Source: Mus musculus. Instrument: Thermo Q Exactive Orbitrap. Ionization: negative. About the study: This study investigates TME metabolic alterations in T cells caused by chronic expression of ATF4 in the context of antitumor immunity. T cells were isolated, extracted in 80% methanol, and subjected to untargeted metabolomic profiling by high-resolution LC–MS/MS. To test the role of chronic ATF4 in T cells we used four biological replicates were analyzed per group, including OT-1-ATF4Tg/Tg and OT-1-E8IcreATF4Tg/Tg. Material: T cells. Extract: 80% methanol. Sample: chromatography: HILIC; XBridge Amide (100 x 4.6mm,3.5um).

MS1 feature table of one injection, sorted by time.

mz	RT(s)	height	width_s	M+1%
199.0586	352	4.2e4	15	-
61.0204	352	3.3e4	32	-
84.0094	352	2.8e4	24	-
85.0662	352	2.8e4	20	-
156.1029	352	2.5e4	14	-
120.9949	353	3.4e4	12	-
187.0612	353	2.4e4	34	-
120.0383	355	4.0e5	34	-
89.0217	355	2.5e5	22	-
143.0211	355	5.4e4	31	-
130.0662	355	4.8e4	41	-
128.9013	355	4.2e4	34	-
108.0455	355	3.3e4	56	-
136.0073	355	3.1e4	83	-
195.0774	355	2.4e4	32	-
130.0704	357	8.2e4	22	-
254.9676	357	5.9e4	102	-
119.0695	357	2.9e4	71	-
116.0574	357	2.5e4	25	-
130.0512	359	3.6e5	27	8
132.0915	359	2.1e5	53	-
176.0387	359	1.1e5	36	-
132.0940	359	8.2e4	53	-
111.0451	359	4.8e4	41	-
94.9807	359	4.0e4	56	-
146.9831	359	3.3e4	9	-
217.0029	360	2.3e5	41	-
416.0222	360	1.3e5	102	-
116.0676	360	1.2e5	61	-
171.0274	360	8.4e4	56	-
238.9938	360	7.7e4	80	-
156.9841	360	4.1e4	27	-
213.0879	360	3.3e4	32	-
116.0790	360	2.9e4	54	-
137.0356	362	3.2e5	22	-
180.0878	362	2.4e5	188	-
201.0254	362	2.3e5	41	-
129.9330	362	1.6e5	17	-
121.0251	362	1.1e5	25	-
131.0926	362	1.0e5	75	-
181.0506	362	8.8e4	32	-
357.0616	362	7.9e4	19	-
223.0198	362	7.8e4	36	-
129.0513	362	5.9e4	60	-
158.9950	362	4.8e4	41	-
189.0769	362	3.7e4	70	-
196.0284	362	3.5e4	19	-
142.0410	362	3.5e4	34	-
131.0662	362	3.2e4	30	-
207.0507	362	3.0e4	9	-
124.0516	362	2.8e4	17	-
214.0485	362	2.5e4	29	-
89.0480	364	8.2e4	19	-
119.0394	364	6.8e4	75	-
119.1713	364	5.4e4	30	-
203.0230	364	4.3e4	22	-
141.0226	364	3.9e4	19	-
188.0926	364	3.8e4	24	-
78.0350	364	3.5e4	39	-
135.0199	364	3.4e4	66	-
82.0300	364	3.0e4	19	-
130.0832	365	3.7e5	24	-
71.0139	365	2.0e5	20	-
166.0179	365	1.3e5	17	-
121.0256	365	1.1e5	25	-
127.9965	365	3.4e4	44	-
125.0437	365	3.3e4	15	-
130.0828	367	4.2e5	75	-
129.9308	367	2.2e5	15	-
89.0218	367	2.2e5	27	-
88.9360	367	1.9e5	15	-
214.0276	367	1.7e5	14	-
89.0018	367	1.4e5	25	-
89.0342	367	8.0e4	25	-
170.8331	367	7.3e4	8	-
120.8892	367	7.1e4	14	-
168.8362	367	4.9e4	8	-
175.0012	367	4.5e4	14	-
123.0087	367	4.1e4	138	-
116.0859	367	3.0e4	66	-
130.2428	369	2.9e5	15	-
136.8915	369	2.9e5	14	-
116.9725	369	1.9e5	104	-
173.0042	369	1.5e5	10	-
99.0087	369	1.0e5	25	-
115.9398	369	7.0e4	15	-
192.0336	369	5.8e4	15	-
229.1443	369	4.0e4	44	-
168.8576	369	3.6e4	10	-
163.0149	369	3.4e4	70	-
255.8219	370	3.5e5	8	-
257.8190	370	3.1e5	8	-
201.8019	370	3.0e5	7	-
132.9463	370	2.6e5	41	-
164.8360	370	1.9e5	24	-
130.1266	370	1.6e5	25	-
193.8155	370	1.6e5	8	-
135.8947	370	1.1e5	14	-
134.9434	370	8.4e4	34	-
184.8316	370	5.8e4	14	-
116.1050	370	5.2e4	56	-
132.9000	370	4.8e4	10	-
125.0244	370	4.8e4	129	-
132.8678	370	4.4e4	42	-
166.8605	370	4.3e4	8	-
182.8345	370	4.1e4	14	-
195.0873	370	4.1e4	36	-
155.9112	370	3.9e4	12	-
135.0504	370	3.2e4	29	-
208.9345	372	1.4e5	12	-
210.9313	372	5.4e4	14	-
77.0156	372	3.6e4	105	-
119.0706	372	2.9e4	10	-
130.1044	374	9.3e4	12	-
330.9189	374	2.6e4	14	-
120.0383	375	3.3e5	24	-
130.2434	375	3.2e5	5	-
89.1128	375	2.8e5	17	-
116.2029	375	1.0e5	29	-
158.8467	375	6.2e4	17	-
119.0313	375	4.7e4	15	-
152.9365	375	4.1e4	37	-
176.9811	375	3.1e4	25	-
130.0511	377	3.5e5	10	-
116.0772	377	4.9e4	93	-
146.0281	377	2.5e4	19	-
252.9413	377	2.4e4	8	-
88.9372	379	1.4e5	19	-
121.0258	379	7.4e4	10	-
130.0712	379	6.8e4	51	-
119.0308	379	5.8e4	37	-
118.9695	379	5.3e4	58	-
154.9337	381	3.3e4	20	-
207.0507	381	2.3e4	14	-
100.0402	382	2.4e4	24	-
89.0364	382	2.4e4	10	-
131.0758	384	3.5e4	10	-
112.0516	384	2.9e4	24	-
89.0351	386	6.4e4	14	-
187.0514	386	2.8e4	24	-
129.0193	387	9.3e4	82	-
200.9315	387	3.7e4	22	-
214.9083	389	3.6e4	32	-
131.2286	389	3.0e4	7	-
88.9360	391	2.6e5	8	-
89.1127	391	2.3e5	12	-
129.9308	391	1.8e5	8	-
146.8668	391	7.1e4	53	-
129.2096	391	4.5e4	41	-
340.9455	391	2.3e4	10	-
129.0510	392	5.3e4	37	-
198.9345	392	3.2e4	15	-
138.0307	392	2.4e4	44	-
89.0478	394	1.2e5	7	-
130.1280	394	6.3e4	9	-
640.9981	394	3.1e4	10	-
128.0303	396	1.5e5	15	-
180.9466	396	5.0e4	24	-
518.6551	396	3.8e4	24	-
409.3200	396	3.7e4	12	-
228.1434	396	2.8e4	10	-
152.0434	399	2.3e4	14	-
426.9882	401	1.2e5	17	-
516.6579	401	8.1e4	20	-
696.6684	401	6.0e4	27	-
413.9804	401	3.3e4	22	-
243.1600	401	3.1e4	15	-
428.3199	403	9.5e4	17	-
275.4807	403	5.4e4	20	-
144.8787	403	3.8e4	44	-
295.0853	403	3.7e4	24	-
497.6588	404	1.7e5	22	-
185.0222	404	8.0e4	20	-
552.6584	404	6.7e4	24	-
202.0454	404	6.4e4	25	-
766.0102	404	5.3e4	17	-
514.6600	404	4.8e4	14	-
291.2094	404	4.7e4	36	-
447.3193	404	4.5e4	10	-
439.4832	404	4.2e4	25	-
166.0274	404	4.2e4	20	-
502.3180	404	3.2e4	8	-
339.9472	404	2.8e4	14	-
235.0854	404	2.7e4	12	-
112.9856	406	4.6e5	71	-
166.0640	406	3.0e5	37	-
198.0538	406	1.3e5	37	-
302.9808	406	1.0e5	20	-
178.9496	406	1.0e5	27	-
836.0126	406	6.8e4	17	56
596.4967	406	5.5e4	31	-
697.3328	406	4.9e4	32	-
642.3306	406	3.9e4	12	-
801.3433	406	3.7e4	12	-
249.1009	406	3.4e4	22	-
659.3339	406	3.1e4	19	-
199.9702	408	2.7e5	27	-
498.3243	408	2.5e5	25	-
407.9891	408	2.5e5	27	-
184.0382	408	2.4e5	36	-
